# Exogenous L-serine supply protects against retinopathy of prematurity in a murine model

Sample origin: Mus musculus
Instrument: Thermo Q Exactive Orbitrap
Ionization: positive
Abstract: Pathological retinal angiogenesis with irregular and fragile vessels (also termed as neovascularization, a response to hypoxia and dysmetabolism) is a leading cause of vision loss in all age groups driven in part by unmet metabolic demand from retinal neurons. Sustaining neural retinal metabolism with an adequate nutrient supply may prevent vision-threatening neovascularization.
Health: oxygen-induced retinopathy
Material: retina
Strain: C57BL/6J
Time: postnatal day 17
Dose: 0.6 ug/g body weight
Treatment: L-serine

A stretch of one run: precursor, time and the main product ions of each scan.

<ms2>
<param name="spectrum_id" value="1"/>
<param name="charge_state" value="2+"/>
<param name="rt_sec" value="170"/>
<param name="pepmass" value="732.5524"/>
<m_z>56.1681 58.8027 60.0814 61.2292 62.2169 62.2973 62.7310 62.8419 64.0916 71.0735 78.3589 84.6852 86.0969 88.4624 89.9035 100.6470 124.9996 157.2632 184.0731 353.8332 631.6287 732.5499</m_z>
<abundance>87 87 116 97 87 104 84 83 79 112 132 98 346 80 90 91 135 106 999 93 92 473</abundance>
</ms2>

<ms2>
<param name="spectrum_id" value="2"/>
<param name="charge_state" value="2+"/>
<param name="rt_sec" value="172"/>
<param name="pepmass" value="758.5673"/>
<m_z>58.8034 62.2169 62.5660 62.5691 62.7076 63.8092 69.8938 71.0738 78.3577 84.6821 86.0968 88.4581 98.9843 100.6442 124.9997 134.0002 157.2618 184.0733 284.1512 334.7545 693.5647 758.5646</m_z>
<abundance>99 171 95 111 112 95 115 150 227 120 440 116 151 152 144 112 95 999 96 95 115 492</abundance>
</ms2>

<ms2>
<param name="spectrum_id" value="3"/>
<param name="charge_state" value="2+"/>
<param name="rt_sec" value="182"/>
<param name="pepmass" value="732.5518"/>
<m_z>55.3676 59.6804 62.2165 62.2967 69.6469 69.8666 78.3263 78.3560 78.3613 84.6819 86.0965 87.2675 88.4578 98.9841 99.5990 100.6466 133.9992 184.0728 206.9025 302.9270 353.8351 732.5473</m_z>
<abundance>173 166 216 270 157 155 257 265 221 213 476 195 209 259 161 186 163 999 160 279 217 562</abundance>
</ms2>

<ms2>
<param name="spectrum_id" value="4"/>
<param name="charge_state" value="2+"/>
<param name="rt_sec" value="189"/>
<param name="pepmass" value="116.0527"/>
<m_z>57.0705 57.2209 58.3095 59.6802 59.9908 60.7703 60.8358 60.9669 61.6271 62.4328 62.7035 66.4075 69.8698 69.8962 77.3964 78.3554 78.3603 84.6826 84.8545 88.4610 100.6480 106.2532</m_z>
<abundance>999 260 330 247 899 270 404 450 521 306 275 249 266 322 249 256 542 379 255 327 331 256</abundance>
</ms2>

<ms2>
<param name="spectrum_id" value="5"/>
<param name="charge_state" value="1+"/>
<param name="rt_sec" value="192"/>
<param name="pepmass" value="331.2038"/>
<m_z>58.9955 62.0947 69.8922 69.8960 69.9221 210.1847 211.7693 268.1710 331.2048</m_z>
<abundance>163 134 143 132 140 343 999 167 851</abundance>
</ms2>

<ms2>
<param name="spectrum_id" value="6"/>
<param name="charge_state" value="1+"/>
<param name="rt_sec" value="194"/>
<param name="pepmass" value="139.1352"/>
<m_z>50.9006 68.0937 69.8968 90.9076 96.0812 133.9981</m_z>
<abundance>210 218 243 225 999 276</abundance>
</ms2>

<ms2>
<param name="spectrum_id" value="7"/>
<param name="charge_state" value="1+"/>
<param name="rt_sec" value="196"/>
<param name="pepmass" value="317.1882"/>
<m_z>59.9339 62.0938 65.0904 69.0181 69.8933 81.1145 133.9966 196.1692 210.2066 317.1876</m_z>
<abundance>102 107 97 105 119 85 97 138 999 355</abundance>
</ms2>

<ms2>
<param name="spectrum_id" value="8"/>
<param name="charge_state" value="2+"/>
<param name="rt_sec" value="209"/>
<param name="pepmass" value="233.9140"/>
<m_z>58.3103 61.2293 62.1623 62.2181 62.7246 62.9297 63.8100 69.8938 78.3273 78.3582 84.6853 88.4580 95.9294 119.3734 133.9998 157.2618 169.8722 187.8826 192.8877 210.8987 213.6113 233.9150</m_z>
<abundance>33 57 46 59 33 632 45 58 44 61 69 40 32 33 56 41 33 999 36 872 120 74</abundance>
</ms2>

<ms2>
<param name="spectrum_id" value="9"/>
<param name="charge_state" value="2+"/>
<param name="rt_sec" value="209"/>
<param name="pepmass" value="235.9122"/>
<m_z>56.1379 60.5774 60.7074 61.2296 62.9296 64.2342 64.9279 69.8948 78.3595 84.6834 85.0819 88.4607 100.6479 119.6058 133.9966 157.2595 171.8708 189.8808 212.8966 212.9183 213.4933 235.9124</m_z>
<abundance>37 38 42 35 371 51 334 39 71 52 37 61 43 37 37 47 69 999 919 67 187 70</abundance>
</ms2>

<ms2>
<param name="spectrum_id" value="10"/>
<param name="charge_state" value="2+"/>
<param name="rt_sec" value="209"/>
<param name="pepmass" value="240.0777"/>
<m_z>60.0619 62.1632 62.4317 62.7505 63.8106 69.8908 78.3562 84.6862 115.0542 115.5349 116.0619 125.0150 127.0123 142.0774 151.0308 177.0454 179.0256 195.0564 205.0415 213.4834 222.0674 240.0770</m_z>
<abundance>254 299 241 250 248 258 348 293 320 242 370 798 439 306 310 375 298 778 307 999 471 794</abundance>
</ms2>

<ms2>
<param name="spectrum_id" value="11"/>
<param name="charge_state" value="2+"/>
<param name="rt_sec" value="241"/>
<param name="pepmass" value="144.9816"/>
<m_z>57.2225 57.7034 58.8028 59.8060 62.2142 62.2977 62.7281 62.9296 69.8943 72.1290 78.3263 78.3585 84.6827 87.3518 87.9429 88.4588 95.9308 115.5340 121.9661 133.9913 144.9817 157.2466</m_z>
<abundance>75 85 87 70 150 98 123 999 92 90 114 130 140 76 73 100 89 89 858 75 91 74</abundance>
</ms2>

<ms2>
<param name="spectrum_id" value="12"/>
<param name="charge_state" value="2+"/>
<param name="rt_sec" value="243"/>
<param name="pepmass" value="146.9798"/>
<m_z>52.5479 56.1680 56.4005 56.7519 60.4474 60.8372 61.0979 61.8936 62.5670 62.7316 62.7528 63.8096 64.9280 69.0341 69.8940 78.3580 88.4575 88.4628 88.9800 100.6497 115.5394 123.9646</m_z>
<abundance>173 156 160 240 259 211 270 218 204 191 162 181 999 454 262 287 254 224 164 189 239 830</abundance>
</ms2>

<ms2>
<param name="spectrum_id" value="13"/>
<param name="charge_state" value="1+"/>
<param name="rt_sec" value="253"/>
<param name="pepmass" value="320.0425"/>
<m_z>60.0635 61.8923 61.8955 62.9296 134.0029 155.9871 209.9998 211.9200 211.9453 224.2553 295.0588</m_z>
<abundance>207 283 221 297 286 212 463 603 999 199 206</abundance>
</ms2>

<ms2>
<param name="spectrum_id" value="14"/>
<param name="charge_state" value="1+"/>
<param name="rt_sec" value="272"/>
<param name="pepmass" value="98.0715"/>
<m_z>62.9782 69.8946 81.0450 98.0716</m_z>
<abundance>505 521 702 999</abundance>
</ms2>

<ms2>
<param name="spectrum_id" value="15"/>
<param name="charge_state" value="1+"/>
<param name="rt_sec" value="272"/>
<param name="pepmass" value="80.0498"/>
<m_z>53.0391 56.9876 58.9898 69.8926 77.0592 80.0499</m_z>
<abundance>50 37 39 41 39 999</abundance>
</ms2>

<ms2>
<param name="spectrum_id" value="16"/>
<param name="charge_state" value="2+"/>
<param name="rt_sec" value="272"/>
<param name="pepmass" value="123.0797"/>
<m_z>53.0392 78.0344 80.0499 96.0447 106.0289</m_z>
<abundance>60 35 999 300 37</abundance>
</ms2>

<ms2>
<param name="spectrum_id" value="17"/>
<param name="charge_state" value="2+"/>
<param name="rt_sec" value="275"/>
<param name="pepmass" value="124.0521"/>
<m_z>53.0394 54.0425 78.3593 79.0379 80.0500 81.0533 96.0449 97.0481 107.0327</m_z>
<abundance>26 55 20 32 279 999 76 269 42</abundance>
</ms2>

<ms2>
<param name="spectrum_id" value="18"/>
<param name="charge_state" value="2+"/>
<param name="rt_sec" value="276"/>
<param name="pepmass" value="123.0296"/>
<m_z>53.0392 78.0345 80.0500 96.0448 106.0291</m_z>
<abundance>80 36 999 296 37</abundance>
</ms2>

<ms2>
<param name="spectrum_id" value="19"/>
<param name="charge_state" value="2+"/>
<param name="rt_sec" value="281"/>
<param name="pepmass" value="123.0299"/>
<m_z>53.0393 78.0344 80.0500 96.0448 106.0294</m_z>
<abundance>58 41 999 290 34</abundance>
</ms2>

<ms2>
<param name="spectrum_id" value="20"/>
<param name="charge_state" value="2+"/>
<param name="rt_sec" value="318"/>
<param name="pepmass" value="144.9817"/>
<m_z>58.8031 58.9263 59.5551 60.5774 61.4931 62.2168 62.9297 62.9797 63.8129 74.1709 74.7803 77.2458 78.3567 81.1163 84.5186 88.4592 90.1406 100.6487 100.7047 115.5342 121.9663 133.9950</m_z>
<abundance>100 105 114 117 135 144 979 97 98 121 91 89 192 103 94 187 90 112 94 103 999 101</abundance>
</ms2>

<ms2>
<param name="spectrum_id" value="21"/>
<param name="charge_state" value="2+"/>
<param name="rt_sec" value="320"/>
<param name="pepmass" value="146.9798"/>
<m_z>55.6594 57.5823 59.6815 60.0611 61.2305 62.0946 64.9279 69.0342 69.8690 75.5916 78.3276 78.3597 84.6818 86.8227 88.4603 100.6471 102.4404 123.9642 130.7587</m_z>
<abundance>121 159 151 132 154 137 999 453 170 189 139 167 150 151 248 187 154 927 133</abundance>
</ms2>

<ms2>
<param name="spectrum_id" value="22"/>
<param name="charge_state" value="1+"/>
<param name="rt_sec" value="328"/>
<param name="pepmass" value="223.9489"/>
<m_z>60.9684 64.0920 69.8943 88.0220 133.9960 182.9224 200.9334 211.9852 212.2045 212.2295 214.9497 223.9490</m_z>
<abundance>43 46 43 776 44 48 999 35 71 159 49 96</abundance>
</ms2>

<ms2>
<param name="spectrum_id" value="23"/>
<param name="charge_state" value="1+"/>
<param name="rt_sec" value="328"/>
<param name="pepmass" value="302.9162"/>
<m_z>61.8948 69.8914 83.0585 88.0219 95.9274 212.2097</m_z>
<abundance>105 119 91 999 101 619</abundance>
</ms2>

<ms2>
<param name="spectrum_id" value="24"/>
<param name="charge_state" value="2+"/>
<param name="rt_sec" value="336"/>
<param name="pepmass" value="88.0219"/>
<m_z>53.4920 56.0501 58.0658 58.8533 58.9956 59.5545 60.7083 61.0112 61.4933 61.7609 62.2157 62.5680 69.8933 71.9907 72.9986 73.9915 77.2753 78.3566 78.3609 84.6815 88.0220 100.6468</m_z>
<abundance>25 96 27 28 251 27 30 104 33 37 40 40 35 40 430 24 26 33 28 33 999 33</abundance>
</ms2>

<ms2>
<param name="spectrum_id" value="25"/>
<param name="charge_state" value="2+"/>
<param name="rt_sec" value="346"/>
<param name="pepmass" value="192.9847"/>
<m_z>58.8552 60.4475 60.7069 60.9915 62.0969 62.2170 62.2976 62.7512 62.9297 63.6717 68.8552 69.8923 78.0180 78.3547 84.6862 85.7198 88.0220 88.4584 90.0177 97.9432 169.9693 214.9713</m_z>
<abundance>69 71 66 72 88 77 61 70 427 62 71 80 86 74 66 74 172 101 543 60 999 222</abundance>
</ms2>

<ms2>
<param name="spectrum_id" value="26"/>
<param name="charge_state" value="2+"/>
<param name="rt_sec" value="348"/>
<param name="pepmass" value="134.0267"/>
<m_z>58.8032 58.9956 60.4476 60.9680 61.0114 61.3783 61.4955 62.2160 62.2977 63.5318 65.5257 69.8919 70.2887 78.3573 82.5404 82.5733 84.6853 87.2688 88.0220 100.6496 105.0008 134.0271</m_z>
<abundance>42 328 60 58 60 46 56 45 58 60 43 48 49 68 52 46 50 59 999 47 41 80</abundance>
</ms2>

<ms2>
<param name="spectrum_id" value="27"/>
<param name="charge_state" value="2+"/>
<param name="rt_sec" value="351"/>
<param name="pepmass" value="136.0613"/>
<m_z>58.0666 59.5532 59.8064 59.9347 60.3173 60.7065 61.4939 61.7609 61.8933 62.2171 69.8933 78.3576 84.6820 88.4583 90.0176 92.7186 100.6448 105.1565 115.5343 119.0353 133.9919 136.0616</m_z>
<abundance>55 54 53 60 51 64 84 61 81 58 80 103 68 74 62 49 83 49 51 141 57 999</abundance>
</ms2>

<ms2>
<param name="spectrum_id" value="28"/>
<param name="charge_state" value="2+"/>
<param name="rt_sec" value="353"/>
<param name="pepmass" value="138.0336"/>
<m_z>55.2926 61.0023 61.0987 61.3602 61.8946 62.2166 62.2985 62.5685 62.7044 63.8108 69.8647 70.6208 78.3572 80.2859 84.6827 87.6867 88.4601 91.0259 91.9281 115.5361 138.0338 157.8783</m_z>
<abundance>111 293 165 132 158 220 120 140 194 135 121 127 213 117 168 113 117 999 122 138 163 109</abundance>
</ms2>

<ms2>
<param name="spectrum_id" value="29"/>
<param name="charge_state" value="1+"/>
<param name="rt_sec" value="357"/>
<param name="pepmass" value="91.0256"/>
<m_z>54.9990 61.0023 62.0146 69.8933 75.0204 84.0006 91.0257</m_z>
<abundance>63 862 214 78 69 61 999</abundance>
</ms2>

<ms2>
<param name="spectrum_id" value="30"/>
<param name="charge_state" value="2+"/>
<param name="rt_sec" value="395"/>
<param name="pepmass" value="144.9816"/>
<m_z>58.8568 59.3015 61.2308 61.4737 62.2170 62.7045 62.9296 63.1177 63.2544 64.0925 69.8917 78.3534 78.3578 81.8874 83.7911 84.6832 88.4557 115.5317 121.9662 133.6072 133.9931 163.4619</m_z>
<abundance>89 99 86 78 127 97 999 79 112 85 100 116 115 80 96 150 110 83 931 75 125 95</abundance>
</ms2>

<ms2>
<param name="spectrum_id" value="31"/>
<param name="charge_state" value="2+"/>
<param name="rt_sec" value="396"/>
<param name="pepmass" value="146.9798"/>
<m_z>56.5167 60.3191 61.8938 62.2978 62.7299 62.8408 62.9788 64.9280 69.0340 69.8919 78.3583 83.1625 84.6833 85.8505 88.4571 91.9726 94.7635 100.6479 115.5351 123.9645 133.9989 149.9188</m_z>
<abundance>193 179 229 156 186 192 172 999 557 208 348 163 217 155 270 165 158 224 212 852 175 162</abundance>
</ms2>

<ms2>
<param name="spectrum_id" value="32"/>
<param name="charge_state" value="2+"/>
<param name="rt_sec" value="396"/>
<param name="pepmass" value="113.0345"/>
<m_z>51.4047 54.5831 55.8236 59.1764 59.3026 59.9339 60.4469 61.0968 62.2177 63.8128 70.0293 73.7654 78.3292 78.3590 78.3907 84.6397 84.6828 87.7194 90.7275 96.0083 113.0347 120.2364</m_z>
<abundance>43 63 53 53 48 45 46 50 43 52 882 43 57 96 49 51 70 48 46 451 999 43</abundance>
</ms2>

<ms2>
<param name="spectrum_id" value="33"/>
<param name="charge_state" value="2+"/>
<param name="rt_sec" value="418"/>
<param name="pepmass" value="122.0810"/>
<m_z>50.4897 56.0502 57.0342 59.1766 59.3003 59.9335 60.4458 61.8932 62.2143 62.7074 62.7293 63.3920 63.8111 69.8903 75.9549 78.3564 84.6836 88.4595 100.6434 104.0714 115.5360 122.0810</m_z>
<abundance>353 999 560 409 374 339 426 481 391 342 399 434 381 375 336 618 540 371 485 417 572 567</abundance>
</ms2>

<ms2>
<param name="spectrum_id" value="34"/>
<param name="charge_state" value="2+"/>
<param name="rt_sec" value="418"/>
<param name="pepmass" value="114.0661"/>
<m_z>54.7689 55.0550 59.6803 60.8396 61.4931 62.0281 62.0961 62.2155 62.2956 62.5683 62.8428 69.0704 69.8936 78.3597 78.3899 79.0547 84.6803 86.0717 100.6462 104.0823 114.0663 122.0790</m_z>
<abundance>49 48 62 49 60 55 65 56 50 70 49 80 60 87 56 65 80 152 59 59 999 49</abundance>
</ms2>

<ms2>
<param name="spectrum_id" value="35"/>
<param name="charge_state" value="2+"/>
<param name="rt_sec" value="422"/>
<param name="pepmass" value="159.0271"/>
<m_z>56.7499 58.9278 59.9337 60.3176 60.7058 61.2599 61.4934 61.8947 62.0964 62.2149 62.5692 62.7301 67.1590 69.8950 78.3296 78.3573 81.9885 84.6819 88.4602 88.8584 157.2560 159.0275</m_z>
<abundance>240 290 243 286 316 226 391 336 231 324 251 323 248 349 275 277 233 433 291 238 230 999</abundance>
</ms2>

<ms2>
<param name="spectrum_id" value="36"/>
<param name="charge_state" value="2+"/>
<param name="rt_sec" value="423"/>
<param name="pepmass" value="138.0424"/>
<m_z>55.0299 56.0332 56.4006 61.0976 61.8938 62.2173 63.3910 63.8110 69.8963 78.3609 82.0406 82.1305 83.0381 83.0435 84.6862 88.4622 95.0435 100.6496 110.0354 111.0314 111.0389 120.0393</m_z>
<abundance>501 184 153 140 182 191 158 161 159 252 187 154 151 196 148 188 532 148 301 175 926 999</abundance>
</ms2>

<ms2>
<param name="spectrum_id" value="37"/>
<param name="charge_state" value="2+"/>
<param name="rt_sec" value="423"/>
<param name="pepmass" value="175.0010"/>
<m_z>54.6823 55.5950 59.6814 60.3179 60.9663 61.4936 61.6279 62.0968 62.2151 62.2969 63.5312 69.0101 69.8699 69.8958 78.3261 78.3577 84.6805 88.4599 90.7279 108.2045 118.3848 185.9990</m_z>
<abundance>555 586 739 637 665 743 612 744 761 999 589 549 566 652 632 731 820 716 622 599 558 635</abundance>
</ms2>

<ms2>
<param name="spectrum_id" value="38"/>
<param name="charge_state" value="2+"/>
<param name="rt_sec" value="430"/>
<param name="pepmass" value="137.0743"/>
<m_z>55.0297 59.4288 59.5533 60.4462 60.4493 61.6278 62.0952 62.2143 63.1159 67.0298 69.8954 78.3572 78.3620 79.5310 82.0405 84.6819 88.4606 92.0248 94.0404 110.0350 112.0506 119.0353</m_z>
<abundance>536 68 74 104 65 69 65 73 67 87 95 81 67 65 497 74 80 115 632 999 114 931</abundance>
</ms2>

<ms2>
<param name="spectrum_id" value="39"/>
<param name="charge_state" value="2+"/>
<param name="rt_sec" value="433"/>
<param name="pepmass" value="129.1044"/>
<m_z>57.0525 59.1135 60.1900 60.2519 62.2150 62.5671 62.5703 65.0897 69.8946 78.3566 78.3609 84.6829 88.4592 90.3707 98.0783 100.0936 101.0696 111.0651 111.0813 129.1046 133.9958 142.1742</m_z>
<abundance>59 38 40 32 44 52 35 34 42 37 36 53 54 33 94 102 150 100 699 999 33 35</abundance>
</ms2>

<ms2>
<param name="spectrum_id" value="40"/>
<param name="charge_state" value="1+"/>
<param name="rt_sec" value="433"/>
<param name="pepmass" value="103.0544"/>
<m_z>53.0393 58.0660 58.9255 60.9330 64.9463 68.0759 69.8900 69.8945 95.0496 103.0545</m_z>
<abundance>101 98 62 78 74 67 70 108 629 999</abundance>
</ms2>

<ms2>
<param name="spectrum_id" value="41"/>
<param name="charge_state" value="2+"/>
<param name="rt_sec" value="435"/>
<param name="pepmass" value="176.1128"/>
<m_z>62.2155 78.3609 85.0749 98.0781 100.0935 101.0697 111.0814 114.0732 129.1047 140.0791 176.1133</m_z>
<abundance>21 27 40 24 27 30 184 21 999 33 48</abundance>
</ms2>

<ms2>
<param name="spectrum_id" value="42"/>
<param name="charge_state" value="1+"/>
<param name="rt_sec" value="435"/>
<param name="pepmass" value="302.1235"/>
<m_z>58.0658 61.8927 69.8948 79.9284 133.9982 137.0459 216.1538</m_z>
<abundance>407 426 701 433 529 609 999</abundance>
</ms2>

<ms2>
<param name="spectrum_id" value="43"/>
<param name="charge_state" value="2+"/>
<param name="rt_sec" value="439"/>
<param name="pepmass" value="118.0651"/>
<m_z>53.0395 56.4597 58.0654 59.3020 59.9334 60.4466 61.0966 61.0997 61.8945 62.2164 62.7311 67.3108 78.3586 78.3894 87.4928 95.0495 100.6462 115.5414 118.0650 133.9943</m_z>
<abundance>293 260 271 270 344 357 262 336 288 310 375 268 553 305 268 999 524 383 779 337</abundance>
</ms2>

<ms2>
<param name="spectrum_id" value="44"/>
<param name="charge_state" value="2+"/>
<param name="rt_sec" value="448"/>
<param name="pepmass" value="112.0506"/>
<m_z>55.8235 58.3097 60.7077 61.6262 62.2165 62.7728 64.5163 67.0295 68.0136 69.0454 78.3588 84.6820 88.4583 94.0401 95.0244 97.5054 100.6432 100.9641 112.0507 115.5387</m_z>
<abundance>25 43 26 41 40 33 34 29 29 115 57 47 34 33 361 29 28 27 999 26</abundance>
</ms2>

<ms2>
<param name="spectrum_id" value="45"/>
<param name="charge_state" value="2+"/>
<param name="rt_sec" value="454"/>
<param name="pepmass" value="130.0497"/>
<m_z>55.4824 56.0502 57.0706 58.8028 60.0603 60.7077 61.3624 61.8948 62.2174 63.1157 63.3927 63.9505 69.8940 74.0972 78.3605 80.5151 84.0449 84.6831 87.7213 88.4580 100.6469 130.0504</m_z>
<abundance>31 127 104 36 36 35 39 40 42 34 32 31 46 52 58 32 999 47 37 33 38 70</abundance>
</ms2>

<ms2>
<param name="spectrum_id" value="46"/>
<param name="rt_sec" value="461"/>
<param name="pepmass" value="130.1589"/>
<m_z>54.3606 57.0705 57.8840 59.6802 62.2166 62.7316 62.9780 64.3394 69.8925 69.8961 74.0968 78.3581 79.8219 83.3682 84.0448 84.6834 88.4600 92.6834 100.6491 103.1597 115.5430 130.1588</m_z>
<abundance>290 664 263 336 462 299 359 260 471 270 300 496 367 338 874 518 442 255 292 260 344 999</abundance>
</ms2>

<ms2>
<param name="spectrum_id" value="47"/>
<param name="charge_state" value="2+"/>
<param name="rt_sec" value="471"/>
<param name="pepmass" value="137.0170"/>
<m_z>55.0298 59.9331 61.0994 61.8938 62.0949 62.2175 62.6325 63.3925 63.8112 64.0919 67.0297 69.8974 78.3608 82.0405 84.6832 88.4651 92.0245 94.0404 110.0352 112.0506 119.0353 128.0460</m_z>
<abundance>395 63 59 85 67 88 56 63 73 59 156 67 82 381 119 56 93 518 999 73 722 57</abundance>
</ms2>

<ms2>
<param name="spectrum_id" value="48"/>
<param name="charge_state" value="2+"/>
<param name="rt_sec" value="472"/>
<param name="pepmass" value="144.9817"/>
<m_z>50.8838 60.4476 60.5777 61.2283 61.2314 62.0952 62.9297 63.1154 65.5267 69.8949 78.3297 78.3607 84.6805 88.4582 88.4633 89.3187 100.6471 116.9211 121.9663 125.4721 134.0011 144.9829</m_z>
<abundance>159 311 217 218 186 172 952 185 203 234 265 303 211 223 186 151 221 164 999 188 204 158</abundance>
</ms2>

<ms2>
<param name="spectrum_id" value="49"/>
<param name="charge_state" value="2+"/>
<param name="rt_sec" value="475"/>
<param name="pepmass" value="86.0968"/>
<m_z>54.1387 55.8226 56.7498 58.5553 60.7060 62.0942 62.2184 62.7092 64.2339 66.0389 69.8964 78.3294 78.3601 81.2708 82.7446 86.0970 88.4595 100.6512</m_z>
<abundance>214 214 250 320 365 222 313 268 239 202 262 284 502 227 264 999 360 290</abundance>
</ms2>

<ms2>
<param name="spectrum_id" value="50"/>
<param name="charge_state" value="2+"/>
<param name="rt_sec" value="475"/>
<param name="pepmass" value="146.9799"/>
<m_z>56.1676 58.5544 58.8024 59.3020 59.8058 62.2164 63.2552 64.9279 65.8193 67.6148 69.0341 69.8933 72.5735 78.3592 81.5200 84.6814 84.6865 88.4622 94.9266 100.6461 115.5394 123.9645</m_z>
<abundance>265 231 294 327 236 365 305 999 277 253 371 311 244 414 288 284 351 284 222 348 277 759</abundance>
</ms2>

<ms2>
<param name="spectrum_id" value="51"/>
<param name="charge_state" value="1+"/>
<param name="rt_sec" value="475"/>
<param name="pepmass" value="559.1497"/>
<m_z>56.0538 58.9275 65.0905 69.8938 100.9369 109.9925 133.9974 159.0276 209.9004 282.8914 291.0688 296.0554</m_z>
<abundance>66 79 65 107 77 65 93 714 999 70 719 72</abundance>
</ms2>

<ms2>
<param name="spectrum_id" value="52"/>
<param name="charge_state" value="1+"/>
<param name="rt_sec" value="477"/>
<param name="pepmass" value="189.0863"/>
<m_z>59.9974 60.0626 62.0944 69.0343 69.8959 69.9195 82.0310 84.0451 85.0694 97.1202 130.0498 133.9969 165.0210 187.1636</m_z>
<abundance>149 187 209 246 216 146 154 864 166 133 999 195 410 158</abundance>
</ms2>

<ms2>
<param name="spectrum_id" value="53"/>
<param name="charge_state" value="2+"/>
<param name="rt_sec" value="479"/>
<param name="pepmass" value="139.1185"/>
<m_z>56.0528 59.1159 60.1911 62.2968 69.8928 78.3561 82.1285 84.6861 88.4551 88.4606 92.1108 97.4167 100.6461 111.8786 157.2597</m_z>
<abundance>129 144 144 151 162 223 147 182 164 134 999 135 182 140 162</abundance>
</ms2>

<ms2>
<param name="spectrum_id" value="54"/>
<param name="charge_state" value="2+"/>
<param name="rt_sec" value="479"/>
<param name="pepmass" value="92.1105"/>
<m_z>55.1407 57.0463 57.5837 59.9334 60.7055 61.7586 61.8923 61.8954 62.0944 62.2163 62.5681 68.0745 78.3589 84.6850 88.4601 92.1103 101.3951 104.4646</m_z>
<abundance>418 446 526 561 458 450 478 443 637 750 922 682 865 663 649 999 447 427</abundance>
</ms2>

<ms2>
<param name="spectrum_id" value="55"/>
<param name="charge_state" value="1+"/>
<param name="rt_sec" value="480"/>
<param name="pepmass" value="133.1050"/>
<m_z>53.0199 71.0317 87.1004 87.9431 115.0031</m_z>
<abundance>364 441 999 428 350</abundance>
</ms2>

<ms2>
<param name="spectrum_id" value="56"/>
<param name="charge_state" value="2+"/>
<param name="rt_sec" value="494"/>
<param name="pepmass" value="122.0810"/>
<m_z>56.0502 56.4002 57.2246 60.1898 62.2159 62.5681 62.7055 62.7094 63.2527 63.6718 64.9458 68.5738 69.8947 73.1257 78.2181 78.3612 78.3924 84.6380 84.6830 88.4599 104.0710 133.9994</m_z>
<abundance>999 492 470 408 689 442 475 376 627 465 410 379 527 380 395 417 381 417 720 568 486 722</abundance>
</ms2>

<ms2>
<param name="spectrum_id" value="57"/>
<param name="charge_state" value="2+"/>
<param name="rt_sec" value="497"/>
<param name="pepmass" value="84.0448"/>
<m_z>54.4053 56.0501 58.3101 59.5536 60.1894 60.3117 60.7065 60.8377 61.6256 61.7597 62.2157 66.4099 66.8576 78.3295 78.3602 82.3390 84.0449 88.4608 89.8300 91.0918 93.5547 100.6471</m_z>
<abundance>33 905 38 40 40 34 49 49 43 41 39 40 36 33 60 32 999 46 33 31 36 48</abundance>
</ms2>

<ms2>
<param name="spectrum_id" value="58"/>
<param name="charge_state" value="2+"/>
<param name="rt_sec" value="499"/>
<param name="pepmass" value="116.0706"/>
<m_z>52.3936 56.0501 56.8680 60.3199 60.7074 60.9589 62.2625 62.7103 62.7298 62.7336 62.9784 63.6955 66.7078 78.3307 78.3597 84.0449 84.6822 88.4585 104.3077 111.2711 133.9913</m_z>
<abundance>29 999 41 37 53 30 39 39 43 38 36 34 52 33 60 639 54 39 29 35 31</abundance>
</ms2>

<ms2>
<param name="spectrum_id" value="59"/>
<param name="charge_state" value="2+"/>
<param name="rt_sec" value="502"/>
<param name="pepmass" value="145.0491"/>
<m_z>50.9833 60.7075 61.6254 62.2152 62.2963 62.9298 69.8929 74.4068 78.3586 80.9299 84.6844 85.0289 88.4561 88.4614 90.7188 95.0133 99.0446 100.6453 115.5380 121.9663 145.0494 157.2554</m_z>
<abundance>215 371 243 354 265 999 388 240 376 245 344 695 207 207 198 532 810 235 342 955 437 222</abundance>
</ms2>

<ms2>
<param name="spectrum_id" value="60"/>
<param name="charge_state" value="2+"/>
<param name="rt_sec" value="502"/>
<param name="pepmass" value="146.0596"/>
<m_z>58.8042 61.8939 62.2158 62.2980 62.5680 62.9803 63.8090 64.0899 67.1586 78.3275 78.3562 84.6848 88.4607 91.0544 104.4642 115.5409 118.0655 121.4979 122.5096 133.9956 136.1516 146.0596</m_z>
<abundance>175 152 211 165 376 170 211 178 188 186 184 186 207 233 170 161 999 164 156 167 133 188</abundance>
</ms2>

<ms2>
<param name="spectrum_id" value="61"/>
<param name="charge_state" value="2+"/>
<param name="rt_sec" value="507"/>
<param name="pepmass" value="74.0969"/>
<m_z>56.0501 56.1686 59.3012 62.2168 62.2966 62.5667 74.0970 78.3582 84.6828 84.6878 88.4587</m_z>
<abundance>82 72 78 128 96 105 999 175 88 79 81</abundance>
</ms2>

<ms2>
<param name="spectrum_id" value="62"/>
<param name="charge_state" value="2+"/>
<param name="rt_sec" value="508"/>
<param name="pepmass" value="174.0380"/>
<m_z>50.9527 55.9094 58.0656 59.1745 59.8053 60.0627 60.4450 61.7592 62.0972 62.2166 69.8677 78.3278 78.3563 84.6862 88.4575 100.6456 103.3478 125.3706 133.9982 150.4193 167.0777 174.0382</m_z>
<abundance>284 240 318 296 327 332 270 251 371 317 281 344 285 410 263 359 278 288 323 288 294 999</abundance>
</ms2>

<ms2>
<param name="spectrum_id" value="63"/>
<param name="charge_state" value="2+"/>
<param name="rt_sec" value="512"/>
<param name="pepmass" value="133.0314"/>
<m_z>58.9957 60.1892 60.3176 61.0113 62.5685 62.7303 69.8683 69.8937 75.0269 78.3271 78.3581 78.5669 82.7465 84.6839 85.0288 87.0267 87.1003 88.4593 88.8585 100.6465 105.0007 133.0316</m_z>
<abundance>194 75 88 999 121 82 72 96 88 73 155 70 82 126 105 784 80 124 86 93 98 239</abundance>
</ms2>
